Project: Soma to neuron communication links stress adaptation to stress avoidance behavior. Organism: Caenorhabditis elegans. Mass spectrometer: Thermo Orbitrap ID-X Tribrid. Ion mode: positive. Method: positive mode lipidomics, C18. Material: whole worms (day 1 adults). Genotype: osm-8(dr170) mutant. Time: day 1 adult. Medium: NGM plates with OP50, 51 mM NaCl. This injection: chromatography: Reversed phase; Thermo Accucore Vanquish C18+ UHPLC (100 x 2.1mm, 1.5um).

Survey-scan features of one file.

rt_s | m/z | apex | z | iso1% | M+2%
451 | 760.4911 | 5.5e5 | 1 | 50 | 22
451 | 742.5284 | 1.2e5 | - | - | -
453 | 682.4593 | 9.9e4 | - | - | -
454 | 788.5800 | 3.9e5 | 1 | 51 | 17
454 | 812.5796 | 2.7e5 | 1 | 44 | -
457 | 886.3994 | 1.9e5 | - | - | -
457 | 801.5833 | 1.8e5 | - | - | -
457 | 914.4309 | 1.8e5 | - | - | -
457 | 927.4263 | 1.1e5 | - | - | -
457 | 1101.7024 | 9.9e4 | 2 | 132 | -
459 | 800.5201 | 6.9e5 | 1 | 55 | -
459 | 729.5258 | 3.3e5 | - | - | -
459 | 852.5742 | 2.2e5 | 1 | 71 | -
460 | 886.6065 | 5.9e5 | 1 | 55 | -
460 | 506.3323 | 2.3e5 | - | - | -
460 | 358.2589 | 1.5e5 | - | - | -
460 | 342.2275 | 1.2e5 | - | - | -
460 | 360.2745 | 1.2e5 | - | - | -
460 | 438.2333 | 1.0e5 | - | - | -
460 | 838.5949 | 1.0e5 | - | - | -
462 | 386.2902 | 1.2e5 | - | - | -
463 | 1017.1276 | 1.6e5 | 2 | 109 | -
465 | 760.5485 | 3.2e5 | 1 | 46 | -
465 | 269.1386 | 1.2e5 | - | - | -
465 | 1106.7202 | 1.0e5 | - | - | -
465 | 678.7552 | 1.0e5 | - | - | -
466 | 786.5068 | 4.6e5 | 1 | 50 | -
466 | 740.5458 | 3.1e5 | 1 | 62 | -
466 | 814.5959 | 1.6e5 | 1 | 61 | -
466 | 448.3269 | 1.0e5 | - | - | -
468 | 711.4943 | 8.5e5 | 1 | 46 | 12
468 | 430.2799 | 1.8e5 | - | - | -
468 | 809.5438 | 1.8e5 | - | - | -
468 | 675.4228 | 1.5e5 | - | - | -
468 | 1050.3378 | 1.2e5 | 3 | 97 | -
468 | 346.2589 | 1.1e5 | - | - | -
468 | 726.5303 | 9.9e4 | - | - | -
469 | 817.4990 | 2.0e5 | - | - | -
469 | 690.5065 | 1.2e5 | - | - | -
471 | 448.2905 | 4.8e5 | - | - | -
471 | 388.2695 | 3.4e5 | - | - | -
471 | 444.2956 | 1.9e5 | - | - | -
471 | 834.5641 | 1.7e5 | - | - | -
471 | 433.2991 | 1.1e5 | - | - | -
472 | 376.2693 | 1.8e5 | - | - | -
472 | 490.3375 | 1.7e5 | - | - | -
472 | 474.3061 | 1.5e5 | - | - | -
474 | 836.5798 | 2.1e5 | 1 | 52 | -
474 | 488.2854 | 1.2e5 | - | - | -
474 | 788.5433 | 9.5e4 | - | - | -
475 | 728.5224 | 8.0e5 | 1 | 49 | 15
475 | 792.5537 | 6.8e5 | 1 | 59 | 16
475 | 710.4757 | 2.6e5 | - | - | -
475 | 766.5598 | 1.6e5 | - | - | -
477 | 737.5105 | 6.0e5 | 1 | 51 | 13
477 | 888.5602 | 1.4e5 | - | - | -
477 | 274.2013 | 1.1e5 | - | - | -
478 | 454.4619 | 2.6e5 | - | - | -
478 | 707.5701 | 1.6e5 | - | - | -
478 | 1483.0044 | 1.5e5 | - | - | -
478 | 612.5562 | 1.2e5 | - | - | -
480 | 815.5425 | 1.3e5 | 2 | 95 | -
480 | 472.4724 | 1.2e5 | - | - | -
480 | 446.2384 | 9.8e4 | - | - | -
481 | 816.5529 | 4.2e5 | 1 | 39 | -
481 | 852.5517 | 2.1e5 | - | - | -
481 | 842.5098 | 1.4e5 | 1 | 66 | -
481 | 856.6057 | 1.1e5 | - | - | -
481 | 698.4758 | 1.1e5 | - | - | -
483 | 824.5910 | 3.7e5 | 1 | 49 | 22
483 | 891.6583 | 1.6e5 | - | - | -
485 | 354.3731 | 3.5e5 | - | - | -
485 | 738.5043 | 1.9e5 | - | - | -
486 | 802.5958 | 3.6e5 | 1 | 46 | -
486 | 766.5837 | 1.1e5 | - | - | -
486 | 814.5389 | 1.0e5 | - | - | -
488 | 839.5545 | 4.2e5 | 1 | 54 | 21
488 | 736.4911 | 2.2e5 | 1 | 53 | -
488 | 776.5197 | 2.1e5 | 1 | 41 | -
488 | 562.3584 | 1.2e5 | - | - | -
488 | 269.1384 | 1.0e5 | - | - | -
488 | 414.3214 | 9.3e4 | - | - | -
489 | 786.5066 | 2.0e5 | - | - | -
489 | 844.5105 | 1.1e5 | - | - | -
489 | 867.5857 | 9.4e4 | - | - | -
491 | 406.2799 | 2.3e5 | - | - | -
491 | 705.5541 | 2.0e5 | - | - | -
491 | 993.9558 | 1.5e5 | 3 | 138 | -
491 | 1490.9312 | 9.6e4 | - | - | -
494 | 888.5595 | 3.5e5 | 1 | 47 | -
494 | 836.5797 | 1.7e5 | 1 | 62 | -
494 | 750.5276 | 1.2e5 | - | - | -
494 | 345.1520 | 1.0e5 | - | - | -
495 | 435.3808 | 3.1e5 | - | - | -
495 | 395.3883 | 1.7e5 | - | - | -
495 | 796.5124 | 1.4e5 | - | - | -
497 | 308.2068 | 1.3e5 | - | - | -
498 | 788.5437 | 1.9e5 | 1 | 47 | 80
498 | 362.2538 | 1.7e5 | - | - | -
498 | 412.3058 | 1.2e5 | - | - | -
